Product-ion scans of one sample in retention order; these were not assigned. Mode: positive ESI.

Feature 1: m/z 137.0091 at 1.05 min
#Ion m/z|relative abundance
97.9925|100
106.9992|76
116.0027|38
117.0007|14
105.9755|13
114.9831|9
99.9924|9
98.9823|8
134.9793|8
121.0387|7
106.9729|7
110.0067|7
134.9200|7
109.0057|7
110.9723|7
135.1158|6
107.9947|6
121.0869|6
91.0510|6
116.9356|6
97.9632|5
129.0070|5

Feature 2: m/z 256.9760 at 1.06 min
#Ion m/z|relative abundance
178.9437|100
134.9538|53
178.0416|24
162.9445|13
180.9383|11
135.8989|10
164.0082|10
127.0096|9
136.8937|8
179.9536|8
210.8885|8
145.1199|8
164.9603|8
133.9062|7
157.9954|7
169.9152|7
177.9488|7
193.9060|7
151.9207|7
168.9153|7
176.9496|7
197.9707|7

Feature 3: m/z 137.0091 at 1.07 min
#Ion m/z|relative abundance
106.9982|100
97.9925|88
116.0034|52
120.0510|9
131.0062|8
131.9762|8
125.0278|8
109.0059|8
99.9868|8
123.9818|8
119.0152|7
90.0000|7
106.0178|7
129.0115|7
101.0103|7
106.0669|7
92.9696|7
108.0356|7
131.9945|7
121.0365|6
110.9911|6
111.0414|6

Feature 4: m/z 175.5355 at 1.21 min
#Ion m/z|relative abundance
136.9989|100
97.9930|76
106.9974|65
116.0029|49
146.0049|48
98.9898|26
147.0033|16
117.0033|15
137.9971|11
138.9483|10
107.9973|8
54.9201|7
101.0024|6
159.9855|6
152.9282|6
158.0254|6
158.1155|6
152.9478|6
129.9922|6
125.0056|5
139.0515|5
144.9809|5

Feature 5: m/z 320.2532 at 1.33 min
#Ion m/z|relative abundance
162.9711|100
240.9847|82
180.9819|21
164.9669|18
242.9837|12
163.9730|12
241.9863|9
183.0487|8
92.1063|8
217.1898|7
194.0587|7
240.0168|6
243.9861|6
299.0406|6
239.9428|6
198.0073|6
258.9989|6
136.9987|6
257.0902|6
166.9861|5
149.9622|5
166.9681|5

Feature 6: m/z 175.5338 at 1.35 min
#Ion m/z|relative abundance
97.9927|100
136.9997|69
106.9981|65
116.0023|44
146.0053|43
117.0009|10
101.0003|9
107.9944|9
139.0493|7
147.0036|7
117.9970|6
170.0114|6
137.9988|6
139.0023|6
161.9679|6
100.0768|5
98.9903|5
108.9957|5
90.9784|5
59.0192|5
116.9706|5
143.9775|5

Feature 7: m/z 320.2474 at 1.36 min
#Ion m/z|relative abundance
162.9716|100
240.9881|36
180.9850|14
147.9436|8
81.0879|6
163.9737|6
137.0010|5
161.9603|4
242.9806|4
157.9880|4
177.9682|4
164.9678|4
107.1089|4
159.8447|4
179.9597|4
130.0128|4
198.9885|4
245.0691|3
302.0114|3
239.1634|3
244.9321|3
241.9858|3

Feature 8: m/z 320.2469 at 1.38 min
#Ion m/z|relative abundance
162.9715|100
240.9860|53
163.9760|11
118.9827|10
242.9845|9
305.1946|7
134.1689|6
163.9521|6
167.9776|5
184.0327|5
243.9859|5
260.9981|5
196.8857|5
259.0006|5
259.8193|5
164.9673|5
129.1178|5
200.9700|5
136.0292|4
166.9628|4
318.1986|4
75.9423|4

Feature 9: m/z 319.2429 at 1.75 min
#Ion m/z|relative abundance
162.9715|100
240.9861|52
180.9807|15
317.2100|11
241.9914|11
242.9760|10
138.8522|9
252.0473|8
301.0642|8
180.9516|7
152.0017|7
196.0376|7
99.0378|7
100.9364|7
164.9691|7
199.0897|7
243.9884|7
136.9799|6
209.9705|6
243.9206|6
131.9649|6
161.9654|5

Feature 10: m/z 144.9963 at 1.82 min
#Ion m/z|relative abundance
97.9927|100
114.9842|54
106.9972|49
105.9796|46
116.0046|35
134.9199|23
123.9895|22
136.9989|17
107.9984|9
115.0151|9
116.9066|9
138.0000|9
104.9808|8
90.9845|8
100.1082|8
118.1180|8
119.9987|8
129.1133|7
136.9636|7
112.9540|7
131.9557|7
124.9900|7

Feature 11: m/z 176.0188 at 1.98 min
#Ion m/z|relative abundance
136.9995|100
106.9979|100
97.9923|76
146.0053|58
137.9971|40
101.0001|27
116.0051|24
99.9899|19
98.9970|13
107.9989|12
138.9976|11
134.9585|10
100.0756|9
117.0002|9
109.9890|9
156.9913|9
159.1182|9
124.9700|8
159.0805|8
134.9354|8
147.0024|8
174.1126|7

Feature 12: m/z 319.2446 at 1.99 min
#Ion m/z|relative abundance
162.9709|100
240.9857|44
241.9904|18
180.9803|12
200.9728|8
136.9706|8
164.9629|8
176.9023|8
295.1844|7
279.9839|7
215.1003|6
275.0569|6
149.0908|6
179.9623|6
134.9724|6
164.9169|6
207.1565|6
256.1845|6
304.2184|6
165.1009|6
240.0258|6
166.9628|5

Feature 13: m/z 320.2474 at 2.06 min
#Ion m/z|relative abundance
162.9717|100
240.9869|52
241.9847|18
180.9802|17
163.9796|14
242.9852|13
163.0157|9
209.1322|7
134.9769|7
137.0266|7
318.1812|7
118.9871|7
231.9334|7
243.7809|7
258.9938|6
199.9810|6
227.9766|6
167.9726|6
244.9850|6
239.9767|5
256.8892|5
164.9425|5

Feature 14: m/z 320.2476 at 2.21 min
#Ion m/z|relative abundance
162.9711|100
240.9854|78
241.9863|18
180.9817|16
242.9822|11
164.9679|9
318.2346|8
188.8733|8
158.9604|7
203.9980|7
99.0994|7
163.0058|7
229.0932|7
166.9692|7
70.0264|7
181.9788|7
258.9961|6
150.9585|6
282.1500|6
301.2479|6
166.8937|6
198.9497|6

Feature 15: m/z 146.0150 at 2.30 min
#Ion m/z|relative abundance
97.9923|100
106.9963|93
114.9830|51
105.9792|50
116.0022|35
134.9190|34
123.9912|33
137.0014|33
104.9820|32
122.9955|24
106.9760|17
115.0044|13
107.9964|13
115.9649|12
107.9799|12
133.9455|12
98.9923|11
135.0118|11
124.0103|10
132.9935|10
104.0069|10
144.1031|10

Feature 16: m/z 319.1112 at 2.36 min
#Ion m/z|relative abundance
162.9727|100
240.9866|67
180.9827|19
241.9903|11
163.9721|11
242.9827|10
317.1881|8
164.9655|8
273.0999|8
240.8500|7
270.8875|7
219.1947|7
137.0010|7
224.9784|7
239.9643|7
262.8278|6
288.8924|6
121.0826|6
259.9639|6
206.9275|6
204.0005|6
317.1098|6

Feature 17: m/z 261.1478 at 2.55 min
#Ion m/z|relative abundance
162.9727|100
184.9547|99
181.9704|97
179.9634|79
238.9849|72
164.9681|60
201.9673|60
183.0783|59
142.0056|57
95.9135|56
181.0855|56
184.9845|56
243.1722|56
259.0822|56
169.0991|55
139.9661|52
182.0483|52
186.9522|51
259.0373|51
136.9474|50
219.9290|50
242.1088|50

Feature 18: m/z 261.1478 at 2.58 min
#Ion m/z|relative abundance
180.9425|100
181.0830|71
259.1306|69
136.9497|65
202.0323|64
192.0123|55
180.0825|51
244.0637|50
184.0240|48
207.0345|48
230.0563|48
236.9768|48
94.0379|47
181.9408|47
160.8957|46
245.9266|46
184.9357|45
151.0267|45
196.9492|45
162.9787|44
130.1058|43
178.9500|43

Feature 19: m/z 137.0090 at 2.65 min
#Ion m/z|relative abundance
97.9929|100
106.9980|83
116.0028|52
114.9833|12
107.9965|10
125.0214|7
125.0058|6
90.9562|6
106.9586|6
109.0145|6
118.9937|6
98.9874|5
100.9985|5
105.9790|4
134.9356|4
134.9784|4

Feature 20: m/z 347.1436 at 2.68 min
#Ion m/z|relative abundance
301.0761|100
234.0724|61
302.0785|41
303.0985|41
329.1123|40
268.0746|35
262.0605|30
317.1066|29
304.1771|27
267.1564|25
231.0099|25
195.0331|25
226.9621|23
271.0527|23
272.1306|23
299.9983|23
302.2294|22
263.0667|21
344.1933|21
196.0518|21
178.0399|20
236.1016|20

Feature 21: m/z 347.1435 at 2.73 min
#Ion m/z|relative abundance
301.0782|100
329.1123|60
345.1039|60
317.1101|49
234.0703|44
330.1159|41
303.0923|30
271.0561|29
345.1811|29
162.9751|27
273.0768|27
236.0913|26
205.9867|24
338.3984|22
300.0717|21
235.1160|21
189.0645|20
308.0820|20
69.9464|19
188.9961|19
280.0667|18
328.0767|18

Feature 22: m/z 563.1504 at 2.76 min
#Ion m/z|relative abundance
434.1223|100
435.1241|68
561.2488|39
436.1202|35
303.0885|34
378.0763|34
401.1620|26
265.0295|25
392.1461|24
95.0577|23
316.1216|23
248.0723|22
376.0702|22
260.0889|21
363.1683|21
447.1398|21
288.0741|21
136.0753|20
205.0820|20
207.1029|20
234.0902|20
344.1486|20

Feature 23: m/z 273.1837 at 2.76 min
#Ion m/z|relative abundance
151.9968|100
271.1482|86
179.1074|59
183.0970|52
253.8928|45
207.0305|43
144.1290|41
253.0468|41
134.9839|41
140.0720|40
162.9599|40
143.9880|39
152.0336|38
203.0747|38
159.0178|36
208.0627|36
252.9708|36
229.1288|35
177.0002|34
188.1487|34
216.0588|34
235.0657|34

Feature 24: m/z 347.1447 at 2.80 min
#Ion m/z|relative abundance
301.0779|100
234.0717|85
329.1130|62
317.1110|54
303.1322|30
345.1045|25
286.1350|24
235.0709|23
330.1210|22
302.0813|22
303.1051|21
178.0463|21
318.1108|20
163.0223|20
300.0667|20
236.0988|19
237.0901|19
177.0385|18
319.0841|16
345.1671|16
142.0506|15
283.1743|15

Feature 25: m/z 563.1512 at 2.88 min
#Ion m/z|relative abundance
434.1224|100
376.0803|22
435.1280|15
347.1220|12
393.0132|10
264.0287|10
364.0780|9
561.2013|8
519.1170|7
409.0900|6
467.0274|6
451.1287|6
303.0896|6
436.1234|5
114.0543|5
561.2770|5
505.0614|5
205.0811|5
377.0873|5
561.1182|5
560.2839|4
341.0948|4

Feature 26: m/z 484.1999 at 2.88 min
#Ion m/z|relative abundance
301.0796|100
325.0759|30
373.1315|30
482.1441|30
443.1466|29
438.1320|27
373.1642|27
468.2795|27
482.2624|27
463.1558|26
241.0941|25
318.1207|22
305.1844|21
308.1749|21
380.1032|21
448.2434|21
469.1632|21
481.1343|21
306.0612|20
315.0963|20
397.7136|20
442.1208|20

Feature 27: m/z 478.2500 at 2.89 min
#Ion m/z|relative abundance
432.1740|100
273.0826|24
433.1785|21
319.1255|20
221.0951|19
323.1564|18
162.0540|15
150.0565|15
194.0808|15
188.0657|14
160.0737|13
267.1302|13
114.0528|13
433.1393|13
245.0945|12
373.1777|12
365.1674|12
374.0086|12
366.1672|11
432.1332|11
289.0852|11
206.0799|10

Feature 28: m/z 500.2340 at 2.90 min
#Ion m/z|relative abundance
217.0692|100
189.0776|57
498.1481|50
202.0805|41
136.0382|40
273.0952|40
387.1498|36
484.2728|35
114.0546|34
158.0555|34
267.1419|34
419.1791|33
367.2323|33
305.1161|32
397.2408|32
218.0735|32
225.1038|32
398.2458|32
480.2337|31
498.3056|30
156.0615|29
386.2114|29

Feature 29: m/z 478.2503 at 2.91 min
#Ion m/z|relative abundance
432.1737|100
245.0889|44
319.1249|42
433.1750|33
365.1672|22
234.1099|20
178.0847|18
307.1214|17
400.1345|16
131.0497|16
140.0313|15
374.1164|15
114.0539|14
323.1601|14
188.0657|13
250.0827|13
291.1355|13
386.1403|12
221.0929|12
476.2568|12
166.0691|11
206.0780|11

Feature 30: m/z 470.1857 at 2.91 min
#Ion m/z|relative abundance
301.0762|100
444.2839|62
301.1154|45
248.0928|41
432.3065|37
114.0519|36
367.2422|36
217.1339|34
335.1841|33
286.0879|32
365.2233|29
253.1704|29
325.0842|28
97.0605|26
467.1349|26
176.0985|26
211.0159|26
201.0971|24
397.9597|24
431.6749|24
237.1423|22
370.1809|22

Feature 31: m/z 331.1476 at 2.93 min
#Ion m/z|relative abundance
329.1084|100
290.0383|41
105.0694|28
198.0918|28
329.1870|28
213.1003|26
254.0871|26
257.2025|26
184.0792|24
285.1140|24
151.0760|24
292.0341|24
230.0615|23
255.1860|23
292.1124|23
329.1577|23
129.9904|23
227.1035|22
251.1862|21
159.1112|20
209.9509|20
241.1324|20

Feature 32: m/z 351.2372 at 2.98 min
#Ion m/z|relative abundance
349.1985|100
194.0831|28
322.0939|22
261.0861|18
198.1081|18
333.2034|14
114.0525|13
195.0825|13
205.1278|13
151.9993|12
301.1334|12
136.0847|12
349.2456|12
305.1139|12
334.1538|12
303.1191|11
304.0520|11
345.1465|11
174.0733|11
166.0486|11
285.1191|11
221.0936|11

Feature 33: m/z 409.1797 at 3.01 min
#Ion m/z|relative abundance
329.1083|100
347.1774|67
233.1137|53
407.2007|51
365.1921|45
114.0577|44
330.1601|43
204.1000|42
135.0789|40
217.0666|40
321.0811|40
214.1529|39
171.0225|39
313.0574|37
368.1122|37
76.0916|36
332.1195|36
203.1174|35
265.1788|35
293.1126|35
279.2186|34
319.2258|34

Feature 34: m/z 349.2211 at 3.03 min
#Ion m/z|relative abundance
347.1806|100
195.1369|29
221.1112|25
155.1018|22
292.1455|18
265.1462|18
321.0988|18
150.0036|17
331.1742|17
299.1127|17
277.2154|16
98.1130|16
211.0707|16
269.1573|16
110.9723|16
291.1870|15
313.0963|15
172.0545|15
117.0713|14
226.0034|14
259.1269|14
262.1183|14

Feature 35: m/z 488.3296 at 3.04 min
#Ion m/z|relative abundance
370.2076|100
399.2624|91
228.1247|88
241.1527|82
339.2430|81
247.1485|78
400.2163|72
413.2657|72
381.2495|65
386.2012|65
251.0782|61
401.2358|59
450.1499|59
486.2962|56
344.2151|55
271.1790|54
458.3029|53
173.0768|52
212.0956|51
405.8157|49
231.1519|48
325.6621|48

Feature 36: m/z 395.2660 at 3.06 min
#Ion m/z|relative abundance
283.0666|100
393.2209|99
105.0670|74
283.1044|71
282.0872|68
284.0864|58
162.0540|50
146.0357|48
298.1222|47
328.1484|47
318.0993|46
150.0548|45
168.1324|42
264.0617|42
114.0524|42
233.0561|42
255.0835|42
336.6724|42
152.1809|41
194.1223|41
307.1275|41
153.0685|40

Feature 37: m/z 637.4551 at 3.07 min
#Ion m/z|relative abundance
329.1103|100
330.1114|13
331.1214|12
217.0667|12
287.0684|11
407.1640|11
635.2291|10
478.1728|10
262.1505|10
597.7372|10
349.1550|10
526.1855|10
635.1781|10
258.8002|9
266.0740|9
431.2035|9
107.0491|9
274.0775|9
233.1017|9
251.1035|9
253.0880|9
524.2260|9

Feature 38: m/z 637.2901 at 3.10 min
#Ion m/z|relative abundance
217.0688|100
635.2263|95
329.1105|73
635.3882|64
365.1889|47
331.1253|40
190.0806|39
349.1966|38
218.0762|37
285.0867|37
272.0717|36
351.1253|35
526.1837|35
283.1166|34
634.3397|33
283.0696|33
295.1836|32
313.1704|32
580.1949|32
189.0729|31
330.1144|30
619.2193|29

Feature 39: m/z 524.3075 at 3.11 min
#Ion m/z|relative abundance
492.2451|100
409.1960|74
522.2505|50
493.2495|47
164.1069|36
391.1592|35
421.2070|35
309.1186|32
364.1744|32
474.2343|31
260.0923|30
413.1709|30
364.2488|28
364.6759|26
431.1748|26
486.6975|25
311.0712|25
385.1801|25
253.1483|23
410.2705|23
267.0926|23
363.1496|23

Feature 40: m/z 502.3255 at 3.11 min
#Ion m/z|relative abundance
339.2400|100
474.2928|97
271.1814|90
440.2913|81
257.1673|79
373.2434|68
297.1960|67
219.1470|61
372.2251|61
386.2084|56
187.0879|52
225.1367|49
485.2691|47
400.2265|46
164.1052|44
381.2546|44
231.1418|42
285.1967|41
408.2573|41
499.2621|39
229.1291|39
243.1474|38

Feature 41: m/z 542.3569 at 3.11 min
#Ion m/z|relative abundance
149.0545|100
250.1489|84
311.1309|81
540.2951|80
504.7501|75
336.0812|73
233.0441|72
411.1942|72
389.1551|70
121.9955|68
195.1346|68
196.1381|68
491.1379|68
226.0395|67
294.0743|67
381.1867|66
521.1167|66
163.1123|65
195.0108|65
308.1819|65
135.0789|63
204.0744|63

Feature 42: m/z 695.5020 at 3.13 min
#Ion m/z|relative abundance
349.1904|100
371.1861|89
693.2676|79
235.1318|69
490.3178|64
380.1033|58
439.1670|58
371.1159|56
231.0582|55
391.0812|53
298.0914|52
354.1376|52
363.2368|52
373.1970|51
380.1343|51
488.1255|51
331.1788|49
507.1585|49
553.1671|48
395.1260|47
460.1154|47
553.2232|47

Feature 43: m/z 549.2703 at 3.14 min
#Ion m/z|relative abundance
248.0844|100
166.0811|85
135.0413|64
279.1288|54
427.1176|50
301.1147|49
164.1103|43
270.1052|42
436.1798|42
378.2226|41
167.0812|41
110.9807|40
205.1534|40
508.1855|40
202.0522|39
256.0858|39
328.0731|39
442.1920|38
207.1395|37
460.7219|37
298.0777|36
436.0361|36

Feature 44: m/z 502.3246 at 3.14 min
#Ion m/z|relative abundance
257.1612|100
397.2474|87
215.1530|73
227.1230|73
373.2408|72
474.2988|67
205.1301|60
339.2409|56
500.1928|56
361.2103|55
302.1374|52
345.2352|49
336.1761|47
463.2415|47
204.7630|46
361.6946|46
145.1056|45
253.1324|44
440.2891|44
164.1034|44
468.3144|44
187.1194|43

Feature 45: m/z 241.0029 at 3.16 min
#Ion m/z|relative abundance
162.9725|100
121.1003|17
146.0063|14
108.0959|13
162.1328|12
149.1324|12
188.1491|11
163.1100|11
206.1155|11
160.9742|11
116.9681|10
151.9382|10
165.0348|10
170.0843|10
123.0796|10
150.0550|10
180.9883|10
239.1241|10
137.1247|10
124.9347|9
173.1374|9
195.1751|9

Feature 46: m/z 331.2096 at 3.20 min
#Ion m/z|relative abundance
315.1932|100
293.2082|84
211.1311|74
294.2146|51
329.1412|49
193.1187|48
212.1275|47
295.2238|47
254.1092|45
311.1666|42
269.0984|40
278.0763|40
181.1192|40
135.1152|39
273.0918|35
311.2186|35
329.1702|35
289.0419|33
277.2184|30
111.0816|29
139.1059|28
203.1036|28

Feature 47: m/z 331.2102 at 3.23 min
#Ion m/z|relative abundance
315.1878|100
329.1702|58
273.0985|47
193.1255|41
265.1368|39
311.2254|34
270.1806|33
293.2076|33
251.1547|30
136.0778|28
253.1073|28
151.9160|27
174.1181|27
311.1742|27
255.0771|26
162.9752|26
222.1176|26
242.0780|26
278.1257|26
292.0642|26
143.0821|25
211.1282|25

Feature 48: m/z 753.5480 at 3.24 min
#Ion m/z|relative abundance
750.3009|100
395.2335|96
493.8812|93
750.2464|93
626.9591|79
379.2484|75
357.1013|73
693.5467|72
497.1863|70
596.2644|69
296.1088|68
283.1436|66
367.1089|66
691.2266|66
692.6611|66
332.1379|65
380.2510|65
384.1550|65
437.2425|65
594.9432|65
394.1839|63
479.0050|63

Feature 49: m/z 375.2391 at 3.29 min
#Ion m/z|relative abundance
373.2017|100
167.0325|40
195.1377|40
205.1308|39
306.1311|39
275.2045|38
219.0329|37
232.1003|37
265.1433|36
148.1229|35
136.0639|34
151.1125|34
184.0384|34
237.0721|34
142.9941|34
257.1797|34
293.2040|34
183.0623|33
213.1377|33
331.1230|33
196.0462|32
342.1324|32

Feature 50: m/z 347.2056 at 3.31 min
#Ion m/z|relative abundance
345.1621|100
328.1162|94
275.1163|83
241.9043|81
168.9929|80
211.0823|79
258.1986|77
272.7512|76
307.1763|76
221.1171|74
134.9747|71
229.1590|71
308.9824|70
331.1987|69
147.9484|67
167.1197|67
180.0691|67
190.9244|67
309.2063|66
215.0507|64
345.1961|64
97.9691|63

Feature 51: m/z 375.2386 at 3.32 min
#Ion m/z|relative abundance
373.1974|100
171.0977|37
275.1979|32
242.1768|29
375.2433|29
300.0980|24
195.1356|23
281.1040|23
339.2115|23
294.2243|22
120.0881|22
332.1701|22
333.6881|21
274.1862|21
155.1043|20
167.1424|20
255.0867|20
161.1330|20
188.1241|20
200.0681|20
229.0777|20
366.1595|20

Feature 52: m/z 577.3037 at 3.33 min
#Ion m/z|relative abundance
575.2381|100
248.0907|93
166.0839|80
153.0549|45
410.0686|44
407.2563|41
464.2115|37
394.0503|33
255.1343|32
452.0916|31
396.0956|30
355.7460|29
445.1640|29
135.0463|28
164.0668|28
263.0955|28
528.4705|28
164.0439|28
176.0297|28
247.9908|28
357.3545|28
502.3022|28

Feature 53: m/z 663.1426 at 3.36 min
#Ion m/z|relative abundance
438.1082|100
379.2453|56
439.1101|41
440.1056|36
627.1240|25
380.2486|19
353.1946|18
336.1945|17
441.1360|16
349.1886|15
395.2131|15
512.1642|15
597.1119|14
338.1900|14
429.1317|13
251.0501|13
149.0643|12
512.2904|12
291.1873|12
487.6950|12
123.1192|12
114.0504|11

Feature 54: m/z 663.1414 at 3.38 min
#Ion m/z|relative abundance
438.1127|100
440.1106|53
629.1136|22
379.2425|22
627.1132|21
380.2500|18
439.1185|16
211.9984|15
353.1928|14
250.0492|14
628.1164|13
251.1037|12
212.0726|11
293.2047|11
355.2773|11
301.1784|11
400.0536|11
628.2625|11
142.0886|10
350.1936|10
390.2434|10
395.2092|10

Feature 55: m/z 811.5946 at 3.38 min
#Ion m/z|relative abundance
444.2368|100
602.2764|95
147.1434|90
447.1865|88
378.2857|78
261.1526|77
395.2052|77
474.2425|77
507.2079|75
588.1514|75
457.3107|73
506.2716|73
525.1317|73
556.2563|70
809.2638|70
113.0578|68
371.1544|68
482.2598|68
236.1290|67
759.3064|67
305.1219|65
389.1276|65

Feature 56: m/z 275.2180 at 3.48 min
#Ion m/z|relative abundance
257.1930|100
263.0861|60
251.0927|57
273.1685|53
208.0629|47
168.0371|45
215.0830|44
268.1038|43
133.1018|42
182.1086|42
261.1173|42
119.1044|41
166.9983|41
179.9624|41
207.0378|41
152.0926|40
135.1228|40
128.0572|39
142.0175|39
148.1180|38
177.0216|38
187.1156|38

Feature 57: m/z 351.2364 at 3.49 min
#Ion m/z|relative abundance
349.1906|100
310.1592|30
208.1433|27
275.1943|25
151.0219|24
171.1031|24
238.0690|24
250.1143|24
251.0910|24
241.1127|24
134.9193|23
133.0969|22
260.1052|22
199.1488|22
253.1104|22
187.0612|21
291.1906|21
169.0836|20
200.0965|20
257.1860|20
121.0980|19
273.9261|19

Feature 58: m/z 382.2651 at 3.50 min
#Ion m/z|relative abundance
318.2394|100
379.2431|33
319.2421|22
260.1968|14
378.1935|14
380.2481|13
367.2097|12
307.1855|12
377.2229|12
148.0724|12
288.2283|10
380.2063|8
261.1953|8
309.0988|8
276.1935|8
305.1752|7
379.1939|7
176.1010|7
373.1353|7
233.1813|7

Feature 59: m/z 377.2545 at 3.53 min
#Ion m/z|relative abundance
241.1822|100
375.2174|96
375.1370|94
293.1039|75
277.2118|74
169.0809|68
221.1230|65
202.0408|64
343.2299|64
119.0304|59
332.1826|57
334.1572|54
275.2087|53
318.2235|53
208.1776|52
240.9301|52
297.1447|52
128.0593|49
161.0923|49
169.1611|49
183.0647|49
211.0591|48

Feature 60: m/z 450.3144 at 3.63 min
#Ion m/z|relative abundance
212.1256|100
184.0932|29
213.1275|22
349.1643|22
275.1289|19
291.1881|17
285.2674|16
351.8120|16
378.1425|14
179.0105|14
386.9831|13
175.0780|13
142.0828|12
239.1450|12
276.1384|12
311.0748|12
447.2366|12
447.2788|12
225.1577|12
338.8234|12
372.9165|12
156.1025|12

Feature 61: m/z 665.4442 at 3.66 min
#Ion m/z|relative abundance
355.1840|100
356.1869|35
357.1947|20
568.2941|18
306.1660|17
257.1068|14
335.2131|14
244.1003|14
211.9941|13
333.2023|13
662.3945|12
467.2485|12
449.2398|11
480.7919|11
351.2087|11
256.0921|10
186.0633|10
663.3875|10
217.0840|8
509.3209|8
188.0941|8
499.2736|8

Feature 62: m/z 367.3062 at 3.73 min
#Ion m/z|relative abundance
291.1986|100
248.1165|91
225.1189|84
352.2003|84
187.0217|82
274.1502|82
293.1093|82
209.1496|81
239.1851|81
247.2833|81
276.1244|79
148.0817|78
268.1039|76
108.9978|75
181.0572|75
219.1389|73
313.1535|73
218.1001|72
231.0825|72
265.0298|72
281.1469|72
282.0862|72

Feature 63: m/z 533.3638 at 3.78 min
#Ion m/z|relative abundance
375.1938|100
486.0874|67
251.0973|59
287.0922|56
298.9443|56
222.1543|54
295.1778|54
273.1559|53
128.9529|52
246.1328|52
249.1395|52
349.1664|52
467.8021|52
499.2385|52
418.2182|51
281.7953|49
341.2272|49
438.1625|49
519.3281|49
333.1614|48
380.1577|48
531.3333|48

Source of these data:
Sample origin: Cyanobacteria
Acquired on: maXis
Preparation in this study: Cyanobacterial extracts fractionated in 96-well plates, analyzed by LC-ESI-qToF MS/MS on a maXis instrument.
This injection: method: LC-ESI-qToF MS/MS, maXis
Title: Cyanobacteria
